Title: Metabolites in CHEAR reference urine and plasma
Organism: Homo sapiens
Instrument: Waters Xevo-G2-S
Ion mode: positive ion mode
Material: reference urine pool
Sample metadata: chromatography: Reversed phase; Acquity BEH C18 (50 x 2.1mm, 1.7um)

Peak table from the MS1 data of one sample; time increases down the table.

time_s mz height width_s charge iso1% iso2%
58 200.993 1.4e2 9 - - -
58 172.982 1.3e2 8 - - -
59 144.991 3.9e2 7 - - -
59 201.992 1.3e2 11 - - -
60 556.259 4.9e2 8 - - -
60 130.964 3.8e2 9 - - -
60 174.122 2.2e2 8 - - -
60 296.043 2.1e2 11 - - -
60 148.109 1.8e2 6 - - -
60 275.060 8.6e1 10 - - -
61 322.884 3.1e2 27 - - -
61 130.051 1.6e2 5 - - -
62 219.990 4.8e2 6 - - -
62 312.006 3.5e2 9 - - -
62 139.995 2.5e2 5 - - -
62 236.927 2.2e2 7 - - -
62 135.995 1.6e2 4 - - -
62 186.013 1.2e2 7 - - -
63 159.961 3.4e2 19 - - -
63 144.987 2.6e2 7 - - -
63 557.288 2.5e2 5 - - -
65 229.131 2.7e2 6 - - -
65 286.886 2.6e2 15 - - -
65 141.986 2.3e2 23 - - -
65 171.990 1.7e2 13 - - -
65 1111.614 1.6e2 9 - - -
65 130.012 1.3e2 7 - - -
66 337.094 2.4e2 12 - - -
66 98.992 1.7e2 7 - - -
66 264.937 1.7e2 10 - - -
67 184.980 4.2e2 7 - - -
67 253.073 4.0e2 7 - - -
67 257.936 2.9e2 13 - - -
67 557.269 2.1e2 7 - - -
67 205.023 2.1e2 20 - - -
67 236.955 1.9e2 6 - - -
67 151.036 1.2e2 10 - - -
68 219.984 4.5e2 7 - - -
68 186.020 3.6e2 7 - - -
68 141.954 3.3e2 12 - - -
